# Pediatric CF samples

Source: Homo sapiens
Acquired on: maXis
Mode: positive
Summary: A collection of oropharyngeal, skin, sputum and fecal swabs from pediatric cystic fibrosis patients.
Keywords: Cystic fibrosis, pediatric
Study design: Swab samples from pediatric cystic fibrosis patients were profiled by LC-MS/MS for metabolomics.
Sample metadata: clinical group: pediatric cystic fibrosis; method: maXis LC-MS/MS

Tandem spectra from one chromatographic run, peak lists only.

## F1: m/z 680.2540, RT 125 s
No.	m/z	Rel. Int.
1	243.100	3
2	251.089	4
3	277.986	3
4	318.848	4
5	337.104	54
6	338.109	15
7	365.136	100
8	366.138	17
9	372.078	3
10	484.815	5

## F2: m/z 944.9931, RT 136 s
No.	m/z	Rel. Int.
1	143.075	100
2	335.087	66
3	337.104	39
4	337.132	49
5	365.139	39
6	485.921	48
7	622.717	43
8	706.872	42
9	794.597	42
10	836.262	62
11	886.913	63
12	889.502	40
13	944.995	90

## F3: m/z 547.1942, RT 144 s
No.	m/z	Rel. Int.
1	164.923	6
2	182.973	5
3	232.931	5
4	233.033	5
5	233.079	25
6	261.116	6
7	313.057	4
8	337.103	100
9	338.106	28
10	339.125	7
11	344.248	5
12	355.160	6
13	472.760	4

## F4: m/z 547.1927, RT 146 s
No.	m/z	Rel. Int.
1	150.058	5
2	197.009	4
3	205.082	4
4	233.082	17
5	274.901	4
6	297.896	4
7	337.103	100
8	338.111	14
9	365.137	4
10	375.447	5
11	376.812	6
12	426.302	5
13	444.284	7
14	533.851	4

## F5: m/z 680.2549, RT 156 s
No.	m/z	Rel. Int.
1	337.104	36
2	338.107	10
3	365.136	100
4	366.138	18

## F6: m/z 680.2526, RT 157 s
No.	m/z	Rel. Int.
1	337.102	62
2	338.111	8
3	365.134	100
4	366.140	21
5	367.139	3

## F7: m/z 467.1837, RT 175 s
No.	m/z	Rel. Int.
1	105.037	7
2	171.017	6
3	201.031	7
4	211.052	8
5	224.943	8
6	237.105	6
7	256.121	6
8	263.070	6
9	299.167	6
10	304.992	7
11	323.131	9
12	325.132	9
13	384.098	6
14	467.183	100

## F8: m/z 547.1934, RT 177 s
No.	m/z	Rel. Int.
1	233.076	17
2	329.661	5
3	337.102	100
4	337.149	3
5	338.104	17
6	339.118	6
7	423.464	4
8	424.984	3

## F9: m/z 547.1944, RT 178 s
No.	m/z	Rel. Int.
1	139.038	4
2	233.078	17
3	265.060	3
4	337.104	100
5	338.107	19
6	339.104	5

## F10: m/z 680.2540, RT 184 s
No.	m/z	Rel. Int.
1	337.104	47
2	338.107	8
3	365.134	100
4	366.137	23

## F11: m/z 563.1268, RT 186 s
No.	m/z	Rel. Int.
1	160.043	6
2	185.079	5
3	195.015	7
4	237.020	6
5	251.127	100
6	252.128	11
7	263.169	6
8	313.027	6
9	337.104	16
10	338.109	7
11	343.063	5
12	351.063	6
13	365.142	10
14	517.124	9

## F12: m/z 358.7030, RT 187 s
No.	m/z	Rel. Int.
1	102.968	6
2	105.033	85
3	141.059	6
4	163.074	100
5	164.077	10
6	165.975	5
7	237.137	5
8	267.052	5
9	303.137	7
10	320.221	5
11	329.181	5
12	332.235	5
13	333.243	7
14	340.043	5

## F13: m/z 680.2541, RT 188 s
No.	m/z	Rel. Int.
1	337.102	52
2	338.107	10
3	365.135	100
4	366.140	26

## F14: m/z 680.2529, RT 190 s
No.	m/z	Rel. Int.
1	337.103	52
2	338.108	8
3	365.135	100
4	366.141	19

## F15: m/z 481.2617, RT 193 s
No.	m/z	Rel. Int.
1	182.023	5
2	184.921	5
3	215.018	5
4	221.085	5
5	281.125	4
6	282.025	6
7	295.108	5
8	318.906	5
9	337.103	15
10	374.131	5
11	384.211	7
12	406.137	6
13	479.042	5
14	481.260	100

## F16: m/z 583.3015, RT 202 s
No.	m/z	Rel. Int.
1	101.072	8
2	244.130	12
3	249.112	17
4	267.118	17
5	267.155	35
6	337.105	100
7	338.114	8
8	365.127	7
9	388.165	10
10	415.030	8
11	436.261	7
12	460.947	6
13	487.236	9
14	488.230	8

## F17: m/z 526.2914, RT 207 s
No.	m/z	Rel. Int.
1	98.976	16
2	169.050	17
3	181.050	35
4	201.003	15
5	213.041	15
6	233.082	21
7	267.024	15
8	281.127	16
9	311.005	21
10	313.137	15
11	327.060	16
12	337.104	42
13	337.189	15
14	526.287	100

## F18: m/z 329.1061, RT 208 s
No.	m/z	Rel. Int.
1	98.977	5
2	105.032	29
3	149.059	100
4	165.097	5
5	167.070	9
6	177.002	5
7	181.079	5
8	187.067	11
9	195.034	8
10	197.049	5
11	201.101	6
12	221.091	5
13	249.109	5
14	327.208	7

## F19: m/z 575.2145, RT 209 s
No.	m/z	Rel. Int.
1	181.050	9
2	233.073	16
3	243.135	6
4	251.120	5
5	261.106	43
6	262.096	6
7	301.086	6
8	309.071	7
9	337.103	83
10	365.135	100
11	366.133	22
12	458.273	5
13	529.163	6
14	572.319	7

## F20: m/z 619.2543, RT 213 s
No.	m/z	Rel. Int.
1	181.048	11
2	249.149	8
3	269.048	7
4	277.144	8
5	307.152	17
6	309.134	8
7	309.164	8
8	311.144	41
9	337.105	17
10	349.110	32
11	353.155	12
12	473.194	22
13	474.208	8
14	619.255	100

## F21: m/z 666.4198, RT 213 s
No.	m/z	Rel. Int.
1	101.060	7
2	183.147	7
3	213.186	7
4	227.101	7
5	244.128	100
6	310.205	11
7	323.147	7
8	337.104	8
9	353.078	8
10	353.154	7
11	365.126	12
12	424.030	5
13	454.259	16
14	545.211	6

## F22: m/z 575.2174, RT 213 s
No.	m/z	Rel. Int.
1	133.079	8
2	167.107	8
3	181.049	19
4	233.108	8
5	261.108	66
6	265.138	11
7	293.113	7
8	337.103	100
9	357.030	7
10	365.136	88
11	366.139	20
12	420.479	8
13	573.229	11
14	575.212	36

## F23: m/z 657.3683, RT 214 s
No.	m/z	Rel. Int.
1	93.070	12
2	131.869	8
3	177.092	7
4	223.088	8
5	338.095	9
6	339.144	7
7	340.832	8
8	341.272	12
9	361.082	10
10	467.081	9
11	479.546	10
12	480.121	8
13	495.164	7
14	657.370	100

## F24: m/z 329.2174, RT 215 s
No.	m/z	Rel. Int.
1	105.034	92
2	120.092	8
3	133.013	11
4	149.060	100
5	155.105	9
6	164.983	10
7	181.067	7
8	186.042	9
9	191.119	7
10	211.067	8
11	229.078	8
12	253.085	11
13	283.117	14
14	301.136	14

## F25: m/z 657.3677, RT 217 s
No.	m/z	Rel. Int.
1	149.065	6
2	181.048	15
3	202.054	5
4	267.155	13
5	307.075	6
6	339.111	6
7	363.119	5
8	365.129	6
9	408.022	5
10	447.150	6
11	475.074	7
12	479.120	6
13	655.196	9
14	657.365	100

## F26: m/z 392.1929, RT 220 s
No.	m/z	Rel. Int.
1	147.041	9
2	149.055	5
3	155.052	6
4	167.071	6
5	189.071	7
6	195.029	6
7	199.095	7
8	201.042	6
9	204.042	7
10	205.075	6
11	207.048	5
12	260.150	100
13	261.146	14
14	359.187	10

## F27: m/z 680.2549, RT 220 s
No.	m/z	Rel. Int.
1	181.046	3
2	337.103	52
3	338.108	9
4	365.134	100
5	366.141	23

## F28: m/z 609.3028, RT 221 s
No.	m/z	Rel. Int.
1	197.075	4
2	201.118	5
3	265.149	6
4	267.157	100
5	268.159	21
6	293.136	7
7	295.153	8
8	337.100	24
9	340.143	5
10	341.068	6
11	361.076	4
12	365.134	40
13	366.145	13
14	370.014	5

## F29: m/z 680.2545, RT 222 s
No.	m/z	Rel. Int.
1	337.104	52
2	338.108	11
3	365.135	100
4	366.138	22

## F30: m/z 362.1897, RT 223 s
No.	m/z	Rel. Int.
1	105.033	35
2	105.052	6
3	106.036	7
4	137.059	12
5	163.075	100
6	164.079	21
7	181.051	18
8	188.088	4
9	215.018	8
10	232.968	4
11	257.106	4
12	272.946	4
13	285.083	4
14	352.968	4

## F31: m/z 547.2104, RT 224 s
No.	m/z	Rel. Int.
1	137.056	6
2	187.039	4
3	215.022	4
4	228.133	3
5	233.077	15
6	234.080	4
7	249.083	4
8	329.070	4
9	337.103	100
10	338.107	18
11	339.102	4
12	365.147	3
13	500.768	4
14	547.212	58

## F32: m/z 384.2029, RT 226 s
No.	m/z	Rel. Int.
1	109.063	38
2	149.060	100
3	177.112	50
4	254.029	51
5	261.069	37
6	263.044	44
7	266.083	38
8	268.035	46
9	295.155	37
10	306.140	38
11	313.150	38
12	355.102	57
13	381.696	42
14	384.202	97

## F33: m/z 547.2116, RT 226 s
No.	m/z	Rel. Int.
1	181.048	5
2	233.077	13
3	275.086	3
4	307.158	4
5	337.103	100
6	338.107	24
7	339.107	5
8	365.130	4
9	400.228	4
10	540.283	3
11	547.215	21

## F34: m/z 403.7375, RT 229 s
No.	m/z	Rel. Int.
1	133.089	85
2	177.111	100
3	217.086	37
4	241.074	36
5	277.098	39
6	279.108	58
7	285.123	41
8	293.078	36
9	307.092	69
10	322.235	36
11	330.107	35
12	365.141	37
13	381.199	36
14	383.145	35

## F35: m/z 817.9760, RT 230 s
No.	m/z	Rel. Int.
1	183.149	9
2	245.148	10
3	310.211	19
4	397.212	10
5	400.230	10
6	423.290	25
7	606.323	30
8	606.824	23
9	607.331	11
10	661.342	10
11	711.399	62
12	711.903	65
13	712.406	11
14	817.977	100

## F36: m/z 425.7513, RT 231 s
No.	m/z	Rel. Int.
1	89.058	35
2	133.087	100
3	149.054	27
4	167.069	89
5	177.114	45
6	194.060	25
7	195.101	26
8	221.138	49
9	240.110	30
10	251.120	34
11	265.162	27
12	277.106	25
13	287.139	29
14	423.191	31

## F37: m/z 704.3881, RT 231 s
No.	m/z	Rel. Int.
1	163.077	37
2	343.101	10
3	365.138	100
4	366.135	32
5	387.102	17
6	391.214	9
7	420.218	11
8	445.175	16
9	456.273	14
10	476.171	9
11	543.264	15
12	562.285	10
13	572.365	10
14	572.832	19

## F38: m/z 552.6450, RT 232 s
No.	m/z	Rel. Int.
1	183.147	11
2	185.164	41
3	213.161	12
4	239.121	13
5	292.111	10
6	325.107	9
7	337.102	100
8	338.108	15
9	339.120	11
10	366.232	9
11	383.192	14
12	400.239	16
13	460.232	10
14	481.918	28

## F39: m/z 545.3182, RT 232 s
No.	m/z	Rel. Int.
1	183.145	7
2	185.166	10
3	213.158	6
4	226.119	6
5	233.080	13
6	233.129	11
7	330.680	5
8	337.102	100
9	338.105	22
10	354.175	8
11	355.186	7
12	383.204	8
13	453.244	7
14	454.244	5

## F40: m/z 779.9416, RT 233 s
No.	m/z	Rel. Int.
1	185.128	5
2	233.079	6
3	282.180	11
4	305.132	5
5	323.169	10
6	337.098	7
7	507.292	10
8	660.166	5
9	666.061	5
10	687.379	100
11	687.883	47
12	688.386	29
13	688.895	8
14	779.946	32

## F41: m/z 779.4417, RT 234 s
No.	m/z	Rel. Int.
1	185.129	6
2	244.164	5
3	282.176	5
4	469.272	4
5	507.298	5
6	687.382	100
7	687.883	63
8	688.386	34
9	688.883	9
10	779.442	31

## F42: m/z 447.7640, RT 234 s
No.	m/z	Rel. Int.
1	133.084	100
2	166.091	42
3	177.113	94
4	221.064	41
5	227.074	35
6	235.093	40
7	249.052	46
8	252.881	35
9	256.024	31
10	268.057	46
11	271.122	32
12	303.119	33
13	435.229	37
14	445.186	74

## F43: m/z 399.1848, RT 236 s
No.	m/z	Rel. Int.
1	191.075	18
2	193.069	17
3	211.086	50
4	212.079	8
5	229.090	100
6	230.092	20
7	231.091	14
8	245.066	7
9	247.100	89
10	248.104	14
11	249.099	9
12	263.077	6
13	381.177	14
14	399.184	10

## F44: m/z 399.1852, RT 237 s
No.	m/z	Rel. Int.
1	109.064	14
2	155.055	19
3	192.067	13
4	193.070	55
5	211.085	48
6	229.092	100
7	230.094	33
8	231.088	19
9	247.104	45
10	248.106	22
11	308.103	11
12	342.799	11
13	381.169	25
14	399.184	16

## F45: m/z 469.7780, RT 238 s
No.	m/z	Rel. Int.
1	89.063	57
2	97.028	31
3	133.087	82
4	215.050	33
5	221.138	36
6	259.045	29
7	261.111	100
8	263.077	34
9	269.115	35
10	275.091	31
11	316.111	34
12	323.021	29
13	362.131	32
14	371.233	30

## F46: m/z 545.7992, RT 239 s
No.	m/z	Rel. Int.
1	181.049	12
2	185.079	5
3	199.062	4
4	217.132	6
5	233.075	7
6	326.169	3
7	337.103	100
8	338.108	18
9	450.271	3
10	460.742	6
11	461.245	5
12	461.748	3

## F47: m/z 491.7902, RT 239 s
No.	m/z	Rel. Int.
1	90.066	16
2	133.083	100
3	146.091	15
4	175.094	20
5	177.110	28
6	188.105	24
7	211.092	16
8	221.139	24
9	261.108	20
10	279.159	22
11	283.171	21
12	349.126	18
13	395.002	19
14	405.103	16

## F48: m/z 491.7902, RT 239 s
No.	m/z	Rel. Int.
1	89.059	59
2	131.070	13
3	133.085	100
4	134.090	8
5	144.077	15
6	149.057	8
7	166.094	12
8	177.111	63
9	188.102	10
10	221.137	14
11	239.144	10
12	281.138	12
13	283.175	19
14	375.195	9

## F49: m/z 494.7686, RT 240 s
No.	m/z	Rel. Int.
1	107.046	19
2	133.066	13
3	133.086	34
4	177.113	18
5	181.047	15
6	229.071	13
7	283.175	20
8	297.109	13
9	337.106	18
10	352.987	12
11	360.144	14
12	415.121	13
13	493.165	16
14	494.768	100

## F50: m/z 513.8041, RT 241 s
No.	m/z	Rel. Int.
1	89.060	41
2	133.088	100
3	144.078	46
4	177.112	93
5	181.046	26
6	188.105	24
7	221.139	62
8	233.075	65
9	234.081	23
10	263.140	36
11	283.179	26
12	292.092	25
13	307.156	27
14	511.134	24

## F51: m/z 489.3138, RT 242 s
No.	m/z	Rel. Int.
1	163.074	12
2	177.110	14
3	181.049	26
4	233.077	49
5	251.078	26
6	253.070	10
7	279.070	100
8	279.121	31
9	279.151	17
10	280.077	40
11	281.078	14
12	281.132	29
13	295.094	11
14	301.121	11

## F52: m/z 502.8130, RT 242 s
No.	m/z	Rel. Int.
1	89.061	14
2	133.086	21
3	177.111	14
4	233.077	61
5	267.055	33
6	285.063	44
7	293.095	8
8	293.138	21
9	295.047	100
10	295.148	31
11	295.186	10
12	296.053	9
13	313.058	92
14	459.130	8

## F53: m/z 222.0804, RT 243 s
No.	m/z	Rel. Int.
1	77.038	5
2	105.033	42
3	106.036	5
4	145.013	5
5	149.061	13
6	163.023	10
7	173.018	5
8	181.033	20
9	182.035	5
10	199.044	100
11	200.045	32
12	201.042	11
13	202.045	5
14	207.052	8

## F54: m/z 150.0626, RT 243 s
No.	m/z	Rel. Int.
1	77.039	29
2	95.047	10
3	105.034	100
4	106.035	19

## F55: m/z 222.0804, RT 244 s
No.	m/z	Rel. Int.
1	105.033	50
2	106.037	10
3	145.013	5
4	147.049	6
5	149.058	15
6	163.021	6
7	181.034	21
8	182.037	8
9	183.031	4
10	199.044	100
11	200.046	25
12	201.044	18
13	202.048	4
14	207.051	6

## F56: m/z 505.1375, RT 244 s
No.	m/z	Rel. Int.
1	160.990	13
2	179.000	18
3	197.010	32
4	215.022	80
5	233.077	9
6	249.043	30
7	267.052	65
8	268.058	10
9	285.063	100
10	286.068	13
11	295.048	71
12	295.150	9
13	296.050	8
14	313.057	60

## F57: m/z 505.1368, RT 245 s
No.	m/z	Rel. Int.
1	160.989	20
2	179.001	18
3	197.011	39
4	215.022	91
5	216.024	12
6	233.080	14
7	249.042	29
8	267.052	79
9	285.062	100
10	286.067	11
11	293.135	9
12	295.050	61
13	295.150	21
14	313.058	41

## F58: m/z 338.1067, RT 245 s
No.	m/z	Rel. Int.
1	105.033	73
2	149.061	11
3	160.990	32
4	178.997	25
5	180.000	11
6	197.011	45
7	198.014	10
8	199.042	12
9	207.052	13
10	215.023	100
11	216.027	25
12	225.061	13
13	267.055	20
14	285.064	17

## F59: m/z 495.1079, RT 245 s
No.	m/z	Rel. Int.
1	149.061	10
2	151.039	26
3	160.991	23
4	163.028	11
5	179.004	12
6	197.012	25
7	215.022	100
8	249.042	36
9	250.046	11
10	267.053	46
11	279.136	13
12	285.065	77
13	297.143	10
14	303.027	26

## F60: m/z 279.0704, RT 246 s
No.	m/z	Rel. Int.
1	98.976	13
2	105.035	41
3	137.043	15
4	140.081	10
5	149.058	36
6	160.922	8
7	160.987	13
8	166.071	10
9	179.000	17
10	181.033	49
11	199.045	100
12	200.047	43
13	201.045	10
14	215.021	33
